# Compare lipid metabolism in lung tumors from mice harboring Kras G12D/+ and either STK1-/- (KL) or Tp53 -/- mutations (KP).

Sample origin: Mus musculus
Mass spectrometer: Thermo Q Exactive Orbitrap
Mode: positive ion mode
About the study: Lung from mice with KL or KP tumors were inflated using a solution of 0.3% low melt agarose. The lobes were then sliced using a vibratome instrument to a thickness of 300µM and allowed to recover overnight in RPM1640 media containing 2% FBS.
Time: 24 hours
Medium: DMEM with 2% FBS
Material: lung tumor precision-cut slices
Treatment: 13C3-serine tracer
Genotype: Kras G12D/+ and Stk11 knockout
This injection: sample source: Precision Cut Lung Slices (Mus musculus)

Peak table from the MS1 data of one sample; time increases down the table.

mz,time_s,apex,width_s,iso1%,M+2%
929.830,781,3.8e6,20,-,-
846.600,781,2.5e6,6,57,-
791.563,781,1.8e6,24,-,-
978.848,781,1.1e6,22,-,-
704.578,781,8.0e5,18,-,-
870.754,782,6.8e6,14,61,-
640.529,782,1.0e6,6,-,-
858.794,782,7.9e5,24,-,-
1005.868,782,7.0e5,3,-,-
848.652,782,2.9e6,6,-,-
928.736,782,2.6e6,11,-,-
878.817,782,7.0e5,3,-,-
912.802,782,6.9e5,14,-,-
888.648,783,4.1e6,6,54,-
817.641,783,1.4e6,10,-,-
822.654,783,9.4e5,4,-,-
742.573,783,1.4e6,16,41,-
754.537,783,1.2e6,12,-,-
531.462,783,8.3e5,20,-,-
708.544,783,8.2e5,23,-,-
901.806,783,7.8e5,13,-,-
728.521,783,7.7e5,10,-,-
758.222,784,6.9e6,4,57,41
798.638,784,6.0e6,11,-,-
756.591,784,2.9e6,4,52,-
756.552,784,2.6e6,23,52,-
930.831,784,1.8e6,19,50,-
926.729,784,1.7e6,12,-,-
690.647,784,1.5e6,5,-,-
956.862,784,1.3e6,23,60,-
1004.865,784,8.4e5,24,-,-
828.744,784,8.0e5,19,-,-
926.817,784,6.1e6,20,69,-
748.610,784,4.7e6,3,-,-
655.470,784,4.4e6,5,46,-
849.656,784,1.5e6,9,-,-
646.540,784,1.5e6,4,42,-
878.684,784,1.4e6,6,64,-
813.548,784,1.3e6,24,-,-
676.562,784,9.3e5,4,-,-
976.833,784,8.2e5,9,70,-
1028.864,784,7.1e5,19,-,-
557.493,784,7.1e5,4,-,-
790.559,785,3.2e6,50,-,-
805.594,785,1.2e6,5,-,-
597.486,785,1.1e6,5,-,-
689.644,785,3.0e6,6,-,-
1048.758,785,1.6e6,5,58,-
903.763,785,1.3e6,14,-,-
1232.003,785,1.1e6,4,77,-
859.666,785,7.0e5,6,-,-
592.530,786,6.3e6,5,40,-
705.485,786,9.3e5,5,-,-
886.630,786,7.6e5,8,-,-
740.557,786,7.4e5,18,-,-
782.596,786,3.9e6,5,-,-
812.544,786,2.3e6,21,-,-
810.682,786,2.0e6,5,-,-
699.553,786,1.9e6,6,47,-
577.480,786,1.3e6,4,-,-
667.529,787,6.8e6,6,56,12
689.511,787,5.3e6,6,55,17
649.519,787,4.4e6,4,34,-
694.598,787,3.1e6,8,52,-
824.607,787,2.0e6,6,-,-
780.625,787,1.8e6,7,57,-
622.540,787,1.5e6,5,-,-
913.843,787,1.3e6,17,81,-
555.498,787,1.2e6,5,-,-
677.571,787,1.2e6,6,-,-
829.679,787,1.1e6,8,52,-
647.501,787,1.0e6,3,-,-
810.637,787,9.1e5,16,-,-
1005.868,787,7.6e5,13,-,-
731.542,787,6.8e5,9,-,-
631.470,788,6.1e6,5,42,-
666.579,788,6.0e6,4,46,10
642.545,788,5.7e6,6,47,12
948.735,788,3.0e6,5,56,47
1208.003,788,2.6e6,4,71,37
624.520,788,2.3e6,5,-,-
821.650,788,2.3e6,12,-,-
902.760,788,1.7e6,13,-,-
1193.825,788,1.6e6,6,75,-
846.621,788,1.4e6,12,48,-
872.637,788,1.3e6,26,-,-
771.638,788,9.8e5,6,-,-
534.496,788,8.2e5,6,-,-
624.556,788,7.8e5,5,-,-
706.575,788,3.0e6,6,-,-
704.523,788,9.8e5,16,-,-
739.527,788,7.9e5,4,-,-
799.606,789,2.2e6,8,-,-
992.762,789,1.1e6,6,-,-
955.853,789,2.7e6,19,-,-
533.493,789,1.3e6,9,-,-
771.608,789,1.1e6,7,-,-
857.791,789,1.1e6,18,-,-
707.578,790,1.5e6,6,-,-
859.798,790,1.2e6,15,-,-
